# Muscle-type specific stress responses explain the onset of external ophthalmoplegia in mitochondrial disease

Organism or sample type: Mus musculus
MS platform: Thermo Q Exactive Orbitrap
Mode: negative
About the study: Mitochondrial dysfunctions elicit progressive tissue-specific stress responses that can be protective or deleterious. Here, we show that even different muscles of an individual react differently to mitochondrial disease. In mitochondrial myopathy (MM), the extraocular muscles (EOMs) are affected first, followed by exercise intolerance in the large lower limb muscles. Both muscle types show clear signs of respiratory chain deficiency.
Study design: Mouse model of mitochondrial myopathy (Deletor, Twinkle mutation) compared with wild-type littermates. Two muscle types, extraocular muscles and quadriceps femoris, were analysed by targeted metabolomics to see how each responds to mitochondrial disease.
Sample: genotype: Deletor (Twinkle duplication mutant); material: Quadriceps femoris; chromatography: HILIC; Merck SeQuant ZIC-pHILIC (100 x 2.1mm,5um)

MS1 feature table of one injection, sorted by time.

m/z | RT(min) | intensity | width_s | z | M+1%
61.006 | 20.44 | 5.9e6 | 7 | - | -
101.025 | 20.44 | 3.1e5 | 42 | - | -
61.044 | 20.46 | 8.5e5 | 8 | - | -
60.942 | 20.50 | 9.6e5 | 47 | - | -
143.108 | 20.50 | 4.3e5 | 12 | - | -
61.006 | 20.52 | 4.6e6 | 5 | - | -
89.003 | 20.52 | 3.3e5 | 17 | - | -
84.009 | 20.54 | 9.6e5 | 60 | - | -
85.030 | 20.58 | 3.5e5 | 73 | - | -
103.041 | 20.60 | 2.9e5 | 29 | - | -
60.998 | 20.70 | 2.2e6 | 11 | - | -
135.066 | 20.70 | 1.9e5 | 11 | - | -
165.041 | 20.78 | 3.7e5 | 42 | - | -
100.986 | 20.80 | 1.7e6 | 20 | - | -
59.025 | 20.82 | 5.2e5 | 22 | - | -
237.125 | 20.88 | 4.5e5 | 12 | - | -
166.958 | 20.94 | 3.4e5 | 10 | - | -
61.006 | 20.96 | 8.3e6 | 5 | - | -
59.014 | 20.98 | 3.5e6 | 28 | - | -
91.022 | 21.00 | 6.6e5 | 90 | - | -
100.947 | 21.04 | 2.5e5 | 10 | - | -
283.264 | 21.06 | 4.0e5 | 53 | - | -
60.942 | 21.10 | 1.2e6 | 20 | - | -
62.013 | 21.10 | 5.2e5 | 28 | - | -
101.025 | 21.12 | 2.6e5 | 12 | - | -
59.997 | 21.14 | 4.8e5 | 67 | - | -
75.009 | 21.16 | 2.9e5 | 7 | - | -
213.079 | 21.18 | 2.9e5 | 11 | - | -
130.087 | 21.20 | 4.7e5 | 49 | - | -
60.981 | 21.22 | 4.3e6 | 4 | - | -
100.986 | 21.22 | 2.3e6 | 32 | - | -
239.060 | 21.24 | 3.7e5 | 33 | - | -
61.006 | 21.26 | 5.4e6 | 6 | - | -
98.950 | 21.26 | 8.6e5 | 31 | - | -
59.014 | 21.28 | 3.3e6 | 17 | - | -
94.993 | 21.30 | 3.9e5 | 11 | - | -
116.072 | 21.32 | 5.5e5 | 49 | - | -
59.985 | 21.34 | 5.2e5 | 33 | - | -
101.061 | 21.40 | 4.4e5 | 154 | - | -
61.044 | 21.42 | 1.2e6 | 37 | - | -
94.981 | 21.44 | 2.1e6 | 60 | - | -
61.006 | 21.48 | 5.7e6 | 6 | - | -
103.015 | 21.56 | 3.4e5 | 45 | - | -
59.025 | 21.58 | 3.9e5 | 29 | - | -
60.010 | 21.64 | 1.5e6 | 13 | - | -
75.009 | 21.80 | 2.9e5 | 27 | - | -
94.981 | 21.82 | 2.4e6 | 72 | - | -
135.945 | 21.84 | 1.0e6 | 70 | - | -
56.996 | 21.86 | 1.2e6 | 80 | - | -
143.108 | 21.88 | 4.1e5 | 77 | - | -
60.997 | 22.09 | 1.9e6 | 7 | - | -
256.236 | 22.09 | 4.1e5 | 13 | - | -
61.005 | 22.11 | 8.3e6 | 5 | - | -
60.007 | 22.21 | 8.7e5 | 27 | - | -
227.202 | 22.29 | 2.0e5 | 12 | - | -
59.014 | 22.31 | 3.1e6 | 5 | - | -
56.996 | 22.33 | 1.4e6 | 24 | - | -
103.015 | 22.35 | 2.7e5 | 10 | - | -
59.014 | 22.39 | 3.1e6 | 5 | - | -
75.009 | 22.39 | 5.3e5 | 16 | - | -
61.006 | 22.41 | 7.7e6 | 4 | - | -
85.030 | 22.41 | 4.9e5 | 63 | - | -
165.041 | 22.53 | 2.1e5 | 5 | - | -
100.986 | 22.55 | 3.3e6 | 69 | - | -
60.021 | 22.55 | 5.3e5 | 101 | - | -
135.971 | 22.55 | 3.8e5 | 22 | - | -
124.002 | 22.59 | 3.2e5 | 18 | - | -
103.015 | 22.65 | 3.0e5 | 16 | - | -
140.978 | 22.67 | 2.0e5 | 12 | - | -
59.025 | 22.69 | 4.4e5 | 118 | - | -
60.998 | 22.71 | 2.1e6 | 11 | - | -
91.668 | 22.71 | 1.9e5 | 8 | - | -
60.990 | 22.75 | 4.7e6 | 10 | - | -
60.981 | 22.75 | 3.9e6 | 7 | - | -
59.014 | 22.77 | 4.1e6 | 29 | - | -
59.014 | 22.93 | 3.5e6 | 6 | - | -
56.996 | 22.97 | 1.5e6 | 34 | - | -
206.950 | 22.97 | 2.9e5 | 11 | - | -
103.015 | 22.99 | 2.8e5 | 31 | - | -
227.202 | 22.99 | 2.0e5 | 11 | - | -
60.022 | 23.05 | 3.9e5 | 16 | - | -
96.970 | 23.05 | 3.3e5 | 29 | - | -
100.986 | 23.21 | 4.2e6 | 41 | - | -
256.236 | 23.23 | 3.8e5 | 19 | - | -
400.868 | 23.25 | 2.9e5 | 14 | - | -
140.978 | 23.31 | 3.6e5 | 12 | - | -
60.988 | 23.41 | 1.7e6 | 12 | - | -
135.945 | 23.41 | 3.1e5 | 20 | - | -
60.942 | 23.45 | 1.2e6 | 7 | - | -
294.904 | 23.45 | 3.1e5 | 10 | - | -
117.020 | 23.47 | 2.7e5 | 8 | - | -
256.236 | 23.57 | 3.9e5 | 34 | - | -
59.014 | 23.59 | 3.1e6 | 13 | - | -
59.997 | 23.61 | 3.7e5 | 24 | - | -
100.986 | 23.63 | 4.9e6 | 24 | - | -
103.015 | 23.63 | 3.0e5 | 10 | - | -
60.988 | 23.65 | 2.6e6 | 10 | - | -
59.014 | 23.67 | 3.1e6 | 10 | - | -
60.998 | 23.67 | 1.6e6 | 12 | - | -
135.066 | 23.67 | 3.3e5 | 16 | - | -
60.981 | 23.87 | 5.6e6 | 7 | - | -
100.986 | 23.93 | 5.5e6 | 20 | - | -
60.981 | 23.97 | 3.8e6 | 5 | - | -
